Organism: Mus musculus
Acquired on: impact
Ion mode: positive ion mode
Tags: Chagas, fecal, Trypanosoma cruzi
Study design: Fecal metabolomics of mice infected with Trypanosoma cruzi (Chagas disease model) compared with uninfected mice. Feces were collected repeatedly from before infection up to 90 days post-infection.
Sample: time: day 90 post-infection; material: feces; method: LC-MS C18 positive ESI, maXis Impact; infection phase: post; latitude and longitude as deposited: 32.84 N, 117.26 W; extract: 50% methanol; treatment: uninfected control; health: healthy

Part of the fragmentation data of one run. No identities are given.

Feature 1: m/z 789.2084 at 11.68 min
strong (>30%): 789.2088
medium (5-30%): 117.0952 504.3307
weak (<5%): 99.0849 157.1247 175.1338 388.2450 389.2506 409.2690 417.2652 438.2897 446.2850 446.7933 447.2944 467.3140 467.8184 475.3068 489.3195 496.3318 496.8287 504.8287 505.3359 554.3745 562.3672 562.8682 591.3904 621.4154 679.4625 695.4642 725.5030 725.8311 726.1700 737.4973 740.1777 740.5093 740.8446

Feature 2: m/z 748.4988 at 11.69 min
strong (>30%): 725.4997 725.8348 726.1689 726.5032
medium (5-30%): 726.8365 744.8419 745.1799
weak (<5%): 727.1721 745.5147

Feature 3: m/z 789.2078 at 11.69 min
strong (>30%): 789.2087
weak (<5%): 99.0842 115.0791 117.0940 157.1251 175.1348 359.2240 380.2483 388.2456 389.2525 409.2680 417.2655 438.2888 446.2848 447.2906 453.2942 467.3090 475.3073 475.8095 496.3329 504.3289 505.3376 533.3490 554.3753 562.3721 563.3752 579.3717 591.3923 679.4545 725.5078 725.8353 726.1658 737.4989 740.1773 740.5120 753.4962

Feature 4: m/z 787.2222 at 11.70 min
strong (>30%): 99.0853 115.0784 117.0943 157.1273 175.1360 186.1269 233.1771 388.2437 389.2505 405.2436 409.2708 417.2626 438.2898 446.2882 447.2906 460.3058 467.3098 475.3084 496.3296 504.3241 505.3370 533.3476 562.3747 579.3709 621.4200 679.4573 695.4523 725.5002 725.8364 737.4993 740.1729 740.5076 740.8444 753.4959 784.5363 785.5245

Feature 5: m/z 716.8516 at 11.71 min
strong (>30%): 117.0949 175.1359 380.2477 389.2523 409.2691 438.2887 447.2937 467.3137 496.3317 505.3371 563.3755 714.4794 714.7281 714.9798 715.2332
medium (5-30%): 99.0842 115.0788 157.1059 157.1247 186.1272 215.1490 233.1770 313.2011 371.2410 409.7696 438.7896 467.8126 496.8316 525.3536 525.8560 554.3715 554.8737 583.3918 621.4187 679.4607 680.4662

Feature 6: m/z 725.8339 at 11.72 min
strong (>30%): 725.8345
medium (5-30%): 409.2682 438.2897 447.2940 467.3109 496.3309 679.4608
weak (<5%): 99.0850 117.0949 157.1072 157.1242 175.1356 186.1271 233.1771 313.1993 351.2272 371.2417 380.2485 380.7484 389.2522 409.7705 438.7915 467.8117 496.8337 505.3354 525.3519 525.8521 554.3734 554.8745 563.3771 583.3939 583.8960 612.4167 621.4196 622.4236 680.4648

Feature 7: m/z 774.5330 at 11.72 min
strong (>30%): 774.5330
medium (5-30%): 725.5014 725.8340 726.1691
weak (<5%): 117.0946 157.1249 175.1341 186.1275 351.2260 380.2499 389.2506 395.2539 409.2673 419.2632 424.2770 438.2882 447.2988 453.2985 453.7966 467.3140 467.8110 477.3074 482.3154 482.8199 496.3262 505.3376 511.3352 525.3538 540.3579 621.4200 651.4259 679.4592 709.4705 726.5004 737.5043 767.5147

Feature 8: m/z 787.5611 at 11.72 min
strong (>30%): 117.0943 157.1254 175.1361 186.1264 233.1778 388.2460 405.2455 409.2709 417.2665 438.2940 446.2870 446.7907 447.2901 453.3003 467.3102 475.3064 475.8089 496.3292 504.3326 505.3368 533.3474 533.8506 554.3750 562.3718 563.3748 591.3945 621.4204 679.4590 695.4604 725.5033 725.8348 737.5010 740.5095 753.4955 784.5262 785.5180

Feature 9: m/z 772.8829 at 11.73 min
strong (>30%): 117.0949 175.1362 424.2728 438.2895 453.2958 511.3375 725.5029 725.8350 726.1694 726.5052
medium (5-30%): 99.0854 157.1250 186.1275 361.2252 366.2325 389.2509 395.2537 409.2703 419.2628 447.2948 467.3121 482.3152 482.8163 496.3327 505.3358 511.8362 525.3563 540.3560 563.3790 569.3784 621.4239 651.4317 679.4583 709.4716 737.4996 767.5126

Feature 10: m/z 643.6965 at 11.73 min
strong (>30%): 438.2890 460.3038 489.3270 540.3557 562.3766 640.4105 640.9152 641.4282
medium (5-30%): 133.0876 371.2445 380.2477 381.2412 402.2649 409.7679 438.7914 439.2788 446.7891 447.2956 453.3031 467.3011 482.3204 482.8264 490.3243 497.3179 504.3309 525.8562 526.8500 547.3723 554.3712 583.3953 612.4077 641.9260

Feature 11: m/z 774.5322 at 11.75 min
strong (>30%): 774.5320
medium (5-30%): 482.3143 725.4982 725.8350 726.1671
weak (<5%): 99.0842 117.0948 157.1248 175.1359 380.2474 389.2535 395.2539 409.2688 419.2626 424.2751 438.2900 438.7935 447.2961 453.2945 453.7993 467.3087 489.3237 496.3331 505.3389 511.3401 511.8399 525.3532 540.3585 540.8621 563.3800 621.4229 651.4327 679.4606 726.5029 737.5057 767.5096

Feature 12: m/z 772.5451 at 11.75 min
strong (>30%): 117.0955 186.1279 453.2959 482.3184 725.4985 725.8335 726.1689 726.5028
medium (5-30%): 99.0851 157.1251 175.1354 226.9537 233.1785 380.2500 395.2502 409.2702 419.2607 424.2734 424.7707 438.2903 447.2934 467.3112 477.3083 482.8181 496.3314 505.3371 511.3383 525.3508 525.8516 535.3444 540.3584 563.3752 621.4203 679.4627 709.4688 767.5138

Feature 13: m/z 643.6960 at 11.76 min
strong (>30%): 175.1346 403.2497 431.2865 438.7881 447.2969 467.3099 489.3276 490.3156 504.3309 512.3279 525.3503 640.4092 640.9142 641.4339
medium (5-30%): 375.2368 380.2479 389.2516 424.2732 424.7800 425.2738 460.7976 482.3209 483.3113 491.3178 496.3322 505.3292 518.3305 547.3671 548.3625 562.3672 576.3899 577.3754 583.3937 641.9245

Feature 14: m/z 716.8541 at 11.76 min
strong (>30%): 117.0942 175.1360 380.2460 389.2522 409.2681 438.2889 447.2965 467.3107 496.3302 505.3346 525.3495 563.3781 714.4786 714.7279 714.9795 715.2328
medium (5-30%): 115.0791 157.1081 157.1262 186.1265 233.1771 313.2004 351.2254 371.2429 380.7509 409.7722 429.2852 438.7924 467.8112 496.8376 525.8541 554.3771 554.8758 583.3979 621.4191 679.4625

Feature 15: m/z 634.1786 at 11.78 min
strong (>30%): 634.1775
medium (5-30%): 158.9685 226.9531 562.3702 631.4046
weak (<5%): 175.1372 233.1747 359.2232 361.2217 362.9279 373.2428 377.2160 402.2635 409.2693 417.2663 419.2641 424.2750 433.2759 438.2892 475.3104 482.3186 490.3088 496.3282 497.3246 504.3230 525.3565 576.3855 577.3768 630.9330 632.4008

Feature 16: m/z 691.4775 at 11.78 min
strong (>30%): 117.0940 175.1358 226.9559 496.3279 563.3757 583.3911 678.2021 688.9617 689.2079 689.4637 689.7106
medium (5-30%): 81.0374 89.0658 216.9256 380.2512 409.2689 417.2628 438.2935 439.2862 467.3137 468.3053 475.3039 490.8196 505.3330 511.3414 526.3343 554.3679 562.3741 570.3743 577.3783 643.4164 679.4569 688.7100 691.4688

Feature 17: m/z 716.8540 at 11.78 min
strong (>30%): 117.0945 389.2506 409.2695 438.2905 447.2934 467.3102 496.3332 505.3369 714.4792 714.7290 714.9795 715.2276
medium (5-30%): 99.0852 115.0786 157.1261 175.1366 186.1281 233.1755 313.1976 351.2279 380.2487 409.7733 438.7911 467.8117 496.8342 525.3561 525.8516 554.3749 563.3767 583.3954 583.8967 612.4216 621.4173 679.4611 703.4672 703.7267

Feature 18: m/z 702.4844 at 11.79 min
strong (>30%): 117.0951 226.9535 389.2386 409.2681 431.2762 439.2835 447.2885 453.3011 475.3074 496.3309 681.9571 682.2073 698.9571 699.4510 699.9741 700.2236 702.4883
medium (5-30%): 157.1089 158.9672 402.2546 453.8008 519.3307 548.3526 555.3679 679.4638 700.4641

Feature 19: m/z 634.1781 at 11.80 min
strong (>30%): 634.1772
medium (5-30%): 158.9670 226.9536 467.3148 631.4014 632.4134
weak (<5%): 90.9809 99.0856 117.0943 133.0894 175.1340 380.7544 388.2477 403.2518 409.2724 432.2710 438.2873 438.7884 453.2924 461.3016 489.3230 496.3339 497.3387 518.3497 519.3309 525.3515 551.3356 554.3656 583.3952 630.6718 630.9304 631.1780

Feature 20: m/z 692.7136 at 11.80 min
strong (>30%): 692.7148
medium (5-30%): 117.0944 226.9551 438.2955 439.2802 447.2863 461.2997 533.3484 554.3725 562.3672 584.3898 689.2071 689.4532
weak (<5%): 216.9265 374.2296 403.2502 424.2733 432.2673 467.3014 475.8071 497.3237 505.3337 507.3228 525.3530 563.3608 592.3815 621.4108 642.9339 656.4382 689.7136

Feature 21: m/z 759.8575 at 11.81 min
strong (>30%): 759.8580
medium (5-30%): 431.2810 460.3045 467.3090 518.3478 740.1700
weak (<5%): 117.0949 157.1223 175.1362 186.1269 226.9533 375.2359 380.2509 402.2597 402.7628 409.2690 433.2768 438.2898 438.7928 447.2929 489.3207 491.3225 496.3320 505.3355 525.3525 547.3541 549.3610 554.3719 583.3940 605.4034 607.4025 621.4174 665.4501 737.4981 740.5031 740.8439

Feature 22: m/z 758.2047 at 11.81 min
strong (>30%): 99.0852 117.0946 157.1259 175.1356 179.1199 186.1273 226.9561 380.2473 402.2592 409.2697 409.7689 431.2837 433.2805 438.2895 447.2892 460.3012 460.7980 467.3132 467.8059 489.3256 496.3307 505.3322 518.3403 547.3635 563.3753 621.4147 665.4438 679.4666 723.4862 737.5037 740.5150 754.5116 754.8549 755.1912 755.5189 756.4973

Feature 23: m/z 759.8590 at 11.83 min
strong (>30%): 759.8581
medium (5-30%): 467.3134 489.3220
weak (<5%): 99.0846 117.0942 157.1250 175.1369 373.2408 380.2491 389.2525 402.2601 409.2700 431.2831 433.2825 438.2868 438.7914 447.2929 460.3054 489.8203 491.3193 496.3291 505.3381 518.3462 525.3517 547.3649 549.3638 563.3745 583.3954 583.8975 607.4022 621.4158 665.4451 679.4621 723.4882 737.5073 740.5125

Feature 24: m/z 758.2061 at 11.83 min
strong (>30%): 99.0839 117.0959 157.1240 175.1354 186.1263 226.9546 233.1761 375.2352 389.2513 402.2588 402.7625 409.2705 431.2828 433.2767 438.2901 447.2926 460.3022 467.3081 467.8129 489.3224 491.3203 496.3332 496.8367 505.3318 525.3498 547.3632 554.3727 563.3783 607.4026 621.4227 665.4457 679.4573 723.4932 737.5027 740.1760 756.4913

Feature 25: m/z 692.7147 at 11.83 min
strong (>30%): 692.7145
medium (5-30%): 117.0952 226.9547 431.2726 475.3102 525.3583 540.3624 563.3691 689.4535
weak (<5%): 89.0628 115.0779 133.0912 157.1259 216.9253 380.2438 388.2458 389.2302 391.2350 395.2512 417.2676 438.2840 439.2778 446.2862 454.2903 461.2936 490.3125 496.3353 518.3428 519.3321 526.3434 554.3719 562.8723 583.3870 613.4058 679.4586 689.2070

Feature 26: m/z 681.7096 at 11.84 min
strong (>30%): 681.7105
medium (5-30%): 439.2800 468.2971 497.3208 678.1911 678.4534 678.7084 679.4561
weak (<5%): 99.0822 115.0803 117.0949 133.0885 175.1364 226.9533 373.2354 377.2198 388.2466 395.2540 405.2457 410.2596 417.2617 432.2647 446.2910 481.3096 490.3155 504.3290 526.3416 555.3625 562.3785 577.8837 620.4168 653.4152 667.4492 670.4579 678.9596

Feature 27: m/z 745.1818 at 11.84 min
strong (>30%): 725.4992 725.8329 745.1814
medium (5-30%): 117.0955 380.2478 409.2690 438.2885 447.2970 467.3087 467.8139 496.3326 505.3365 525.3517 621.4188 679.4622 726.1668 726.5004 737.5029
weak (<5%): 157.1082 157.1257 175.1357 186.1268 273.1894 313.2007 351.2261 389.2524 409.7704 438.7925 496.8298 525.8551 554.3737 563.3792 680.4625 725.7462 726.8370 738.5063

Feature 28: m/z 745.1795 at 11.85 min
strong (>30%): 725.8351 745.1807
medium (5-30%): 380.2481 389.2529 409.2696 438.2912 447.2937 467.3084 496.3348 505.3328 525.3538 621.4172 679.4608 725.4985 726.1671 726.5035 737.5027
weak (<5%): 99.0849 117.0949 175.1359 186.1268 233.1778 351.2290 409.7705 438.7925 467.8124 496.8364 525.8545 554.3771 554.8760 563.3762 583.3940 641.4369 726.8351 738.5054 743.0073

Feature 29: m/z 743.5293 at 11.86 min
strong (>30%): 409.2668 438.2894 496.3287 679.4622 725.4988 725.8341 726.1666 740.1750 740.5079 740.8433
medium (5-30%): 99.0849 117.0950 175.1358 186.1258 233.1751 313.1987 351.2266 380.2487 389.2502 438.7892 447.2955 467.3095 467.8105 496.8326 505.3336 525.3533 554.3724 554.8747 563.3758 621.4182 680.4614 737.5014 739.9903 740.2432 741.1782 741.5105

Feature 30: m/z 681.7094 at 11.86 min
strong (>30%): 681.7073
medium (5-30%): 395.2551 678.2104 678.4191 678.4579
weak (<5%): 87.0487 117.0968 133.0894 157.1271 175.1339 177.1143 388.2435 403.2498 410.2610 417.2641 431.2832 439.2830 439.7866 463.2902 475.3090 483.3120 497.3133 504.3325 511.3382 526.3502 533.3525 562.3718 569.3819 606.3947 628.4196 642.4243 667.4239 678.7098 679.4286 679.4724

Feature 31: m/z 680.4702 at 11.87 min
strong (>30%): 677.4103 677.4600 677.9560 678.2030 678.4528
medium (5-30%): 117.0956 133.0896 175.1362 366.2310 381.2358 388.2472 395.2488 403.2497 410.2736 424.2808 461.2940 467.3120 475.3060 497.3230 511.3320 519.3289 584.3872 591.3874 598.3979 606.3993 664.4427 667.4453 677.7088 678.7096

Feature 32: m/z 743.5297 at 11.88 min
strong (>30%): 117.0948 175.1366 380.2487 389.2521 409.2685 438.2898 447.2933 467.3098 496.3299 496.8338 505.3363 525.3514 554.3737 563.3765 621.4182 679.4623 725.5000 725.8367 726.1711 737.5037 740.1757 740.5065 740.8464
medium (5-30%): 157.1247 233.1766 351.2248 371.2404 409.7712 438.7916 467.8105 554.8743 583.3963 738.5031 740.2491 740.7475 741.1796

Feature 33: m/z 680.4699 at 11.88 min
strong (>30%): 175.1373 475.3106 555.3614 577.3746 677.4145 677.9487 678.2076 678.4159 678.4529
medium (5-30%): 87.0497 99.0848 117.0941 233.1762 373.2418 388.2435 403.2463 410.2578 417.2654 424.2717 447.2887 468.2972 482.3130 496.3391 497.3176 504.3256 526.3328 533.8542 548.3593 563.3779 569.8821 584.3797 598.4075 628.4121 635.4178 677.7141 678.9555

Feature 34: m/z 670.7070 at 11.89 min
strong (>30%): 670.7023
medium (5-30%): 453.2909 511.3344 526.3393 569.3785 667.2057 667.4575 667.7002 667.9568
weak (<5%): 99.0846 175.1341 226.9546 374.2279 381.2408 405.2487 409.7675 410.2638 417.2657 419.2660 424.2744 431.2675 461.2959 468.3023 475.3098 490.3168 519.3312 526.8438 533.3471 555.8690 584.3881 591.3929 606.3981 627.9379 635.4189 656.1931 656.4379

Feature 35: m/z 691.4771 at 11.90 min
strong (>30%): 117.0947 186.1259 216.9232 226.9535 389.2466 409.2664 424.2781 438.2838 439.2861 467.3120 490.3140 496.3311 496.8282 497.3238 505.3330 525.3496 526.3469 533.3378 540.3565 554.3820 555.3728 578.3631 583.3943 621.4122 670.9556 671.4561 679.4639 688.9570 689.2090 689.4540 691.4727

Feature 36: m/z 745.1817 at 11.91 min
strong (>30%): 745.1819
medium (5-30%): 389.2513 409.2683 438.2901 447.2934 467.3121 496.3319 505.3340 525.3521 621.4192 679.4597 725.5005 725.8333 737.5039
weak (<5%): 117.0948 175.1356 186.1266 215.1486 233.1766 313.1995 351.2269 371.2422 380.2470 380.7513 409.7686 438.7932 467.8111 496.8312 525.8526 554.3735 554.8762 563.3758 583.3970 583.8958 726.1685 738.5038

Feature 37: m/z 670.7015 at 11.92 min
strong (>30%): 670.7021
medium (5-30%): 226.9551 475.3074 511.3404 562.3749 667.1971 667.4449
weak (<5%): 87.0476 133.0873 157.1245 177.1174 352.2145 377.2155 381.2326 395.2511 405.2465 417.2683 435.2593 439.2840 446.2846 468.2956 497.3202 497.8227 504.3288 504.8321 526.3400 548.3647 579.3811 584.3877 584.8790 620.4144 637.4059 667.7026

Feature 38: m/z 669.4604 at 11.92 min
strong (>30%): 158.9691 226.9548 665.9629 666.2092 666.4611 666.7076 666.9470 667.1992 667.4430 667.7031
medium (5-30%): 87.0491 117.0965 133.0872 233.1746 410.2670 417.7661 424.2737 439.2809 446.7910 453.2943 461.2783 468.7978 497.3158 497.8268 504.3306 519.3378 526.3365 533.3580 540.3629 540.8628 548.3522 554.3701 562.8787 613.4077 667.1215 667.7869

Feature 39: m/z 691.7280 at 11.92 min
strong (>30%): 117.0956 157.1238 175.1360 186.1270 216.9246 226.9541 331.2123 380.2490 409.2683 438.2915 440.2754 446.2901 460.3018 467.3098 489.3307 496.3231 496.8369 497.3214 505.3300 518.3466 525.3562 526.8381 533.3513 547.3686 549.3520 554.3774 556.3609 641.4382 670.9573 671.4553 689.4482

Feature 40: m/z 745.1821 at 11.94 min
strong (>30%): 745.1818
medium (5-30%): 380.2484 409.2693 438.2905 447.2933 467.3100 496.3309 525.3526 679.4626 737.5040
weak (<5%): 117.0956 157.1070 157.1249 175.1366 186.1280 233.1775 313.2000 351.2278 371.2431 389.2517 409.7690 438.7920 467.8134 496.8329 505.3351 525.8549 554.3723 554.8759 563.3786 583.3945 612.4164 621.4194 622.4237 680.4678 725.8386 738.5045
